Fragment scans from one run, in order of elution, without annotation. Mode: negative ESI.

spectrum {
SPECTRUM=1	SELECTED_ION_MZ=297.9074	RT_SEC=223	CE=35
#m/z,Abundance
150.0416,100
108.9015,56
133.0150,31
183.0113,27
196.1126,15
111.1480,13
238.1101,12
93.1137,11
}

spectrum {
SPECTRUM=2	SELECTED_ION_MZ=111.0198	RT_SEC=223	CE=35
#m/z,Abundance
111.0194,100
100.7752,58
50.2788,53
72.7772,52
57.7330,51
63.2058,46
94.1981,46
102.0424,45
}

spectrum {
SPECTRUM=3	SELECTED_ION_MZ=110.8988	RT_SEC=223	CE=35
#m/z,Abundance
54.1415,100
92.9016,100
91.5312,97
50.5980,95
69.4982,90
}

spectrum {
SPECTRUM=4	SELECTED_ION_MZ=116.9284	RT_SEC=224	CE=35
#m/z,Abundance
73.0292,100
99.0084,6
99.9253,6
116.9280,3
59.0134,3
}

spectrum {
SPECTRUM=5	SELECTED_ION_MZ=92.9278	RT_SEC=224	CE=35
#m/z,Abundance
77.0508,100
80.8128,96
63.4778,94
}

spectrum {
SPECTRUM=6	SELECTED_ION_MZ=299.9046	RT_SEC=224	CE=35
#m/z,Abundance
99.0084,100
150.0417,79
110.8987,49
133.0151,33
54.0192,18
68.9227,15
69.9410,15
165.9293,15
}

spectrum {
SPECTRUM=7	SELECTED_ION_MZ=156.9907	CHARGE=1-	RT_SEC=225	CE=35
#m/z,Abundance
59.0135,100
}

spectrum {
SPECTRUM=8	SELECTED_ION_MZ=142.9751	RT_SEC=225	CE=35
#m/z,Abundance
59.0135,100
98.9419,1
103.2798,1
88.8116,1
113.2983,1
}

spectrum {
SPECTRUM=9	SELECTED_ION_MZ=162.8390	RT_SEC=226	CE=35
#m/z,Abundance
162.8385,100
61.9879,99
134.2889,38
93.1824,38
53.7292,36
99.1671,36
96.1447,33
75.7191,31
}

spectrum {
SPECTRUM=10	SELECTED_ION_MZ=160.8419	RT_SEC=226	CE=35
#m/z,Abundance
160.8418,100
59.0135,57
104.9534,26
101.0602,26
}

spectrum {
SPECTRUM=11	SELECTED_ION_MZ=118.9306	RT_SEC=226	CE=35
#m/z,Abundance
59.0135,100
}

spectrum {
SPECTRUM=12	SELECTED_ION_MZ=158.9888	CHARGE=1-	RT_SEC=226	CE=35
#m/z,Abundance
59.0135,100
61.0177,6
60.0167,4
123.8398,2
79.1051,2
72.9367,2
50.9871,2
89.0200,2
}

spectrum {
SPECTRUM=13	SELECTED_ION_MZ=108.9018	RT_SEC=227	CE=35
#m/z,Abundance
75.2853,100
62.8345,96
79.6958,94
99.6787,85
94.9062,80
}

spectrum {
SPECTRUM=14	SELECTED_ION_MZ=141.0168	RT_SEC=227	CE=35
#m/z,Abundance
59.0135,100
128.8798,1
95.6739,1
56.8776,1
57.3508,1
51.8060,1
}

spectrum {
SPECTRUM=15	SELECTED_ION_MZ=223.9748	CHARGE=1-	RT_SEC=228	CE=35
#m/z,Abundance
150.0418,100
133.0152,84
59.0133,7
165.0885,7
126.0304,7
177.8935,6
209.2195,6
}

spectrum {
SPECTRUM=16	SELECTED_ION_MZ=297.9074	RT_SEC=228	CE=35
#m/z,Abundance
150.0417,100
108.9015,54
183.0117,52
133.0151,48
63.0225,18
95.9869,15
98.0112,14
}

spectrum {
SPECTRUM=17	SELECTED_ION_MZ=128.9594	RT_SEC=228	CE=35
#m/z,Abundance
111.7622,100
60.2703,99
98.6373,99
57.1432,96
51.3842,95
50.1218,94
77.5662,91
76.4260,90
70.0416,83
83.0749,80
50.6797,78
}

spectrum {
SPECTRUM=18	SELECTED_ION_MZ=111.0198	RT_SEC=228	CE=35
#m/z,Abundance
111.0194,100
54.0558,35
51.0141,33
51.9035,31
}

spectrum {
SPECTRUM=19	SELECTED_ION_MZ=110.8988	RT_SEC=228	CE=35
#m/z,Abundance
88.0581,100
54.9109,94
91.9098,81
}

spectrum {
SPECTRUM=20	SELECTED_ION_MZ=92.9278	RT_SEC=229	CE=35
#m/z,Abundance
65.0142,100
59.0134,84
86.4820,66
57.9767,59
51.2226,56
64.3684,50
}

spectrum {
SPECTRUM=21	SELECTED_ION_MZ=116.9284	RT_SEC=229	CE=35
#m/z,Abundance
73.0292,100
99.9254,7
99.0084,6
116.9281,5
59.0133,2
}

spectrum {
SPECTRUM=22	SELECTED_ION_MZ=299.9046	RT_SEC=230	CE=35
#m/z,Abundance
99.0084,100
150.0419,19
110.8985,10
133.0150,10
125.9493,5
120.8932,4
50.9079,4
194.1510,4
230.0018,4
62.9284,4
55.0184,4
142.9985,4
151.1814,4
285.9275,4
}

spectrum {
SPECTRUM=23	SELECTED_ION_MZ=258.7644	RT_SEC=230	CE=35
#m/z,Abundance
110.8987,100
108.9016,88
59.0134,14
94.8915,12
72.8759,12
}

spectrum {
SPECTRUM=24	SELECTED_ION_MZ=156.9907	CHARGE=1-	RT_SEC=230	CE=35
#m/z,Abundance
59.0135,100
}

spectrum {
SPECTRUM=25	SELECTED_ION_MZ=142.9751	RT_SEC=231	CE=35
#m/z,Abundance
59.0135,100
125.6569,1
88.4798,1
59.7640,1
51.1552,1
54.3381,1
53.0945,1
55.6840,1
135.5126,1
63.8562,1
}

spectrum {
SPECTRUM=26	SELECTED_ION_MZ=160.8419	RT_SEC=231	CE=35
#m/z,Abundance
160.8414,100
147.1205,24
59.0135,23
124.2529,23
117.8010,22
71.4788,21
57.5397,20
117.1755,20
121.6373,20
50.4030,19
88.6814,19
50.2438,18
}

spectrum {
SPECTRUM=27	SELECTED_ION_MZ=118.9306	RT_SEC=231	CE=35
#m/z,Abundance
59.0135,100
}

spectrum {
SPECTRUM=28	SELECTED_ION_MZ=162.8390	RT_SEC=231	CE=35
#m/z,Abundance
162.8385,100
61.9879,98
139.9953,24
126.8911,23
}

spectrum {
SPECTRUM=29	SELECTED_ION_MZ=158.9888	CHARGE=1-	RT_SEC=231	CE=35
#m/z,Abundance
59.0135,100
61.0176,4
60.0167,3
74.9186,2
}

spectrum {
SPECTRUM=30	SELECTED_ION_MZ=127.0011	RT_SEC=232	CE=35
#m/z,Abundance
59.0135,100
75.9919,12
72.3849,11
57.6708,11
68.3324,11
90.7760,10
}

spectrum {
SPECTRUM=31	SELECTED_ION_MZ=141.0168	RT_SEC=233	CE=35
#m/z,Abundance
59.0135,100
52.1693,1
64.8018,1
66.1727,1
51.7987,1
89.5696,1
66.4233,1
71.0499,1
}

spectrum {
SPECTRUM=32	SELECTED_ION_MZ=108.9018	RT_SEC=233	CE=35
#m/z,Abundance
75.1043,100
80.0543,98
69.9579,95
}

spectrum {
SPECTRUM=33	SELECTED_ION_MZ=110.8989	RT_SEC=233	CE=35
#m/z,Abundance
75.8158,100
53.0196,95
57.5292,91
53.8333,89
96.1071,86
63.8012,81
}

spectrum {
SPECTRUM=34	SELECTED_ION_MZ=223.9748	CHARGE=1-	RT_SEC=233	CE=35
#m/z,Abundance
150.0418,100
133.0152,76
171.0008,8
209.0394,8
63.0212,7
}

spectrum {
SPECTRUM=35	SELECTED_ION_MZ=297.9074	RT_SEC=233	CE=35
#m/z,Abundance
150.0415,100
108.9014,64
133.0150,45
183.0111,35
141.8678,17
284.6958,16
282.7144,15
83.0944,14
269.0878,14
}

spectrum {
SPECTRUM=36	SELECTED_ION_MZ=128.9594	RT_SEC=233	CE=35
#m/z,Abundance
88.2349,100
85.6272,96
96.6786,94
53.3717,89
76.1174,89
82.7161,89
71.3201,88
82.1777,88
106.6624,85
79.6065,83
50.0815,79
}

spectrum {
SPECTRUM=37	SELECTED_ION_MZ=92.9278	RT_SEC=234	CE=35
#m/z,Abundance
65.0141,100
59.0135,83
74.2058,51
78.7553,49
52.3026,48
85.8378,47
}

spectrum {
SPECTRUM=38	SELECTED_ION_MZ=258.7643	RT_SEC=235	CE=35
#m/z,Abundance
108.9016,100
110.8987,80
194.8116,16
105.8902,14
52.9837,13
}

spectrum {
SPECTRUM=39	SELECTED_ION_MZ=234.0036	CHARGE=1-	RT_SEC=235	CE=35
#m/z,Abundance
150.0417,100
133.0151,86
66.0093,7
}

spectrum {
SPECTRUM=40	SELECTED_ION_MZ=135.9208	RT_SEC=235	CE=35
#m/z,Abundance
61.9880,100
98.1060,11
72.3404,10
112.1611,10
94.4060,10
63.4182,10
50.1179,10
}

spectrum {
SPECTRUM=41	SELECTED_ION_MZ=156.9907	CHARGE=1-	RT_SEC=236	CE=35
#m/z,Abundance
59.0135,100
}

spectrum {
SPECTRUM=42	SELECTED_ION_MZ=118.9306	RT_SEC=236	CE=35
#m/z,Abundance
59.0135,100
}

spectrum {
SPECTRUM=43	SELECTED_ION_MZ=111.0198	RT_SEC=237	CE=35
#m/z,Abundance
111.0194,100
95.1107,44
65.8589,41
}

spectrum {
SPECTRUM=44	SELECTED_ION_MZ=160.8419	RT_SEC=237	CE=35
#m/z,Abundance
160.8419,100
59.0134,35
115.1320,22
131.8494,20
111.0852,18
62.9403,18
}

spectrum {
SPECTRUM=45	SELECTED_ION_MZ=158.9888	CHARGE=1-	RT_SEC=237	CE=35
#m/z,Abundance
59.0135,100
61.0176,7
60.0168,3
}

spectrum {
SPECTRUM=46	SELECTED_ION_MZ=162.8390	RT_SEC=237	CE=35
#m/z,Abundance
162.8385,100
61.9879,61
129.8434,31
86.9338,24
118.0301,23
86.8958,22
149.1796,22
72.0635,19
}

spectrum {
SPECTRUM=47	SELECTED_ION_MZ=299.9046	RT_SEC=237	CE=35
#m/z,Abundance
99.0084,100
150.0416,31
110.8986,14
133.0149,7
150.0055,7
149.9987,5
149.9783,5
75.9313,5
163.1862,5
94.0454,4
60.0468,4
229.0423,4
55.0185,4
222.1014,4
}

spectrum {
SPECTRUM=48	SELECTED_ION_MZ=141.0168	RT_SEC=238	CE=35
#m/z,Abundance
59.0135,100
}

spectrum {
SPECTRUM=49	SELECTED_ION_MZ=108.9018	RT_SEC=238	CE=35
#m/z,Abundance
102.3764,100
77.4733,99
62.0239,93
104.9107,91
51.2844,85
50.1754,83
}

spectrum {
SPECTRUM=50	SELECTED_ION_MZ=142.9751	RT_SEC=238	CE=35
#m/z,Abundance
59.0135,100
91.0054,1
91.8597,1
67.9452,1
}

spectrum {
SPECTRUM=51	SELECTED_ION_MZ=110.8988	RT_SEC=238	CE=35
#m/z,Abundance
67.0682,100
95.6362,94
55.2472,93
}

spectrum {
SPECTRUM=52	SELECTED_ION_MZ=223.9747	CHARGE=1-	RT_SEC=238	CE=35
#m/z,Abundance
133.0151,100
150.0418,97
189.1249,10
66.0092,10
108.0196,10
196.1317,10
51.0526,9
141.9699,9
99.0283,8
}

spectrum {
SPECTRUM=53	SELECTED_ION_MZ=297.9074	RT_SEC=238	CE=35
#m/z,Abundance
150.0418,100
108.9013,77
133.0149,40
183.0111,29
92.9276,22
169.2012,20
229.8657,19
62.9036,17
}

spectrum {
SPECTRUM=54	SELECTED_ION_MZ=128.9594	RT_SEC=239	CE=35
#m/z,Abundance
70.5106,100
54.1106,85
102.3381,83
52.1557,80
60.2630,79
88.2416,76
115.1051,73
112.7673,72
54.8989,70
109.6724,69
}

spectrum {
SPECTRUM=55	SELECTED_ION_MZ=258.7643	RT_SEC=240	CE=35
#m/z,Abundance
108.9016,100
110.8986,90
74.1042,13
248.8181,13
}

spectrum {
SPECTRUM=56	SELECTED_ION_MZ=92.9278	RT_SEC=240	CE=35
#m/z,Abundance
65.0141,100
77.9295,65
57.6490,63
53.7277,57
51.0506,55
}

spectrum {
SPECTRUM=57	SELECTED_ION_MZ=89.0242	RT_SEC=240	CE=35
#m/z,Abundance
89.0239,100
73.1751,64
74.8194,63
74.8171,62
69.9777,56
51.4999,54
81.9328,53
68.6211,52
}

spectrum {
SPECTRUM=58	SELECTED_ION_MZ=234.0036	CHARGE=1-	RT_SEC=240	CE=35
#m/z,Abundance
150.0417,100
133.0152,97
59.0134,10
82.9378,9
}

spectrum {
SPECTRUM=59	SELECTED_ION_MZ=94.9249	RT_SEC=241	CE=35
#m/z,Abundance
55.7019,100
57.1231,99
67.0296,97
}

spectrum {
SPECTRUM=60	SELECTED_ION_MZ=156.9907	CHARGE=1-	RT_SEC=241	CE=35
#m/z,Abundance
59.0135,100
}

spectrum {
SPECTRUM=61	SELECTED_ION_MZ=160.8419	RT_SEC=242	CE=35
#m/z,Abundance
160.8414,100
59.0134,38
93.1240,24
118.0218,21
141.1364,19
85.0398,18
50.0217,18
}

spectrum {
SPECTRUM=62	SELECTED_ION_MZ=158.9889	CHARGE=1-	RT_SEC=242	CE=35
#m/z,Abundance
59.0135,100
61.0176,6
60.0167,4
116.9279,3
87.9173,2
116.1285,2
136.0202,2
56.0627,2
52.9535,2
56.0749,2
}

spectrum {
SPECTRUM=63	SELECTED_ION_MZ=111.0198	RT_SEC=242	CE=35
#m/z,Abundance
111.0196,100
98.4526,59
75.6740,58
94.8189,53
88.3593,52
}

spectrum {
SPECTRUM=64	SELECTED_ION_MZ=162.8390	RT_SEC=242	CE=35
#m/z,Abundance
162.8389,100
61.9878,85
67.0957,28
104.8505,27
100.8587,26
134.0460,24
}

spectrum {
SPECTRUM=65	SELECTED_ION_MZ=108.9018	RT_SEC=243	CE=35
#m/z,Abundance
68.4269,100
88.8495,88
66.9040,83
91.1301,81
52.7099,80
103.2936,79
77.2216,76
60.9501,72
81.6469,72
66.3521,71
}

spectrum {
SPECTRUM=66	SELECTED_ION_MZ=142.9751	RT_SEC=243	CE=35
#m/z,Abundance
59.0135,100
117.0846,2
121.8939,2
137.0511,1
72.9813,1
64.9856,1
}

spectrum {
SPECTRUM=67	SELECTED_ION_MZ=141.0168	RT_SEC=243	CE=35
#m/z,Abundance
59.0135,100
61.9344,1
73.0218,1
}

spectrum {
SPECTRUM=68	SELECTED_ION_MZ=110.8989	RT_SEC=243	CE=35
#m/z,Abundance
92.7895,100
99.4459,89
69.1359,84
80.0986,83
66.0630,81
74.4997,79
}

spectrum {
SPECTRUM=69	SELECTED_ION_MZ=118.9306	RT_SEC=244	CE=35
#m/z,Abundance
59.0136,100
}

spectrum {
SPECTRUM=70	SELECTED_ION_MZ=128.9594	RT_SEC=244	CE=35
#m/z,Abundance
71.7138,100
57.6831,94
70.4156,94
108.2683,86
}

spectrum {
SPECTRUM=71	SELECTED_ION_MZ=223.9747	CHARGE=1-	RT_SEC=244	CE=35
#m/z,Abundance
150.0415,100
133.0151,67
80.0307,60
139.8595,50
122.9467,49
88.9110,47
135.1642,44
87.9470,44
149.9747,44
}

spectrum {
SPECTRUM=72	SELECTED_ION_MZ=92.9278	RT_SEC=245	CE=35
#m/z,Abundance
65.0140,100
58.6996,38
85.0529,38
69.8986,37
}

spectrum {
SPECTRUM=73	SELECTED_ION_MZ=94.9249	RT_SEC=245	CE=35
#m/z,Abundance
86.2209,100
68.6227,84
68.0908,83
90.8306,81
57.7292,79
75.7365,76
}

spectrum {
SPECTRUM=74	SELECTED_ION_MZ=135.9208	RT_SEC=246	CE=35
#m/z,Abundance
61.9881,100
99.9252,15
116.8819,13
55.0696,12
62.9228,11
50.9763,11
}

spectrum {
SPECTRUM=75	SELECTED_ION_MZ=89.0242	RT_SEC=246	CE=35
#m/z,Abundance
89.0240,100
69.2311,60
59.4406,57
66.5327,55
67.2003,54
}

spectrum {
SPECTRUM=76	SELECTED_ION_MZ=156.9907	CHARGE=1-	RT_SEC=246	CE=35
#m/z,Abundance
59.0135,100
}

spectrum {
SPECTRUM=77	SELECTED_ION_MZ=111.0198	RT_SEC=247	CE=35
#m/z,Abundance
111.0193,100
79.8902,42
54.9423,41
}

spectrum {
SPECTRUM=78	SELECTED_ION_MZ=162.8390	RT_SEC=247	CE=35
#m/z,Abundance
162.8385,100
61.9879,87
94.8594,23
157.1900,21
106.0155,21
105.9495,20
}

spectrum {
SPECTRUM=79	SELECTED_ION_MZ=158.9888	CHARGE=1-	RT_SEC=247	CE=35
#m/z,Abundance
59.0135,100
61.0177,5
60.0168,3
104.0855,2
146.1643,2
146.8964,2
155.0903,2
61.0056,2
}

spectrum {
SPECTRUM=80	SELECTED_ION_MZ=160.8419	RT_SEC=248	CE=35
#m/z,Abundance
160.8416,100
54.0259,23
52.9374,21
93.1223,20
}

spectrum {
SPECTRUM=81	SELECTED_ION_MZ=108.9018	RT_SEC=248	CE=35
#m/z,Abundance
102.3043,100
97.4404,90
88.1901,88
85.3264,78
}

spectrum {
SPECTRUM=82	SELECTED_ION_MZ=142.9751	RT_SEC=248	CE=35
#m/z,Abundance
59.0135,100
83.0497,2
104.0075,1
}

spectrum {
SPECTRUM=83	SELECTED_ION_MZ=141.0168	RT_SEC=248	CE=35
#m/z,Abundance
59.0135,100
52.4900,1
}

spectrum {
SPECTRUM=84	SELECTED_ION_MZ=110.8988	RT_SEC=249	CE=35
#m/z,Abundance
67.0297,100
80.0033,97
66.9391,84
}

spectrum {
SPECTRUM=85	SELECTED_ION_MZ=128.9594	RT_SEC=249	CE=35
#m/z,Abundance
73.7339,100
69.2507,92
71.6089,89
111.9930,88
108.6089,86
68.9340,85
55.5413,83
69.1235,80
}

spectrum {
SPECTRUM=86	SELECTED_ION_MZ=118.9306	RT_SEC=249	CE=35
#m/z,Abundance
59.0135,100
}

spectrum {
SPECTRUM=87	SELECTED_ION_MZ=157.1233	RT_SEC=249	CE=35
#m/z,Abundance
59.0135,100
}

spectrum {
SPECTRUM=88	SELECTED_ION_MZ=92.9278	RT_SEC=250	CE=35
#m/z,Abundance
64.0062,100
59.0134,91
65.0140,91
60.9700,65
76.9928,61
}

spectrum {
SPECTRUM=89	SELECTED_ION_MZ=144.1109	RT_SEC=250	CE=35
#m/z,Abundance
144.1104,100
59.0134,70
61.9881,62
129.9723,51
113.0785,44
}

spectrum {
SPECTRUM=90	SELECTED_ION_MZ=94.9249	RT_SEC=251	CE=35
#m/z,Abundance
61.5970,100
72.2815,100
74.4112,95
67.9858,90
72.4157,86
}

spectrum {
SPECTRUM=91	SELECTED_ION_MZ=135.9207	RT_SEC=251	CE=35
#m/z,Abundance
61.9880,100
110.1119,14
78.9216,14
91.9055,12
90.8921,12
}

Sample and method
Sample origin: Vibrio cholerae
Mass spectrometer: Thermo Fusion Orbitrap
Strain: N16961 background
Material: bacterial cells
Method: hilic neg
This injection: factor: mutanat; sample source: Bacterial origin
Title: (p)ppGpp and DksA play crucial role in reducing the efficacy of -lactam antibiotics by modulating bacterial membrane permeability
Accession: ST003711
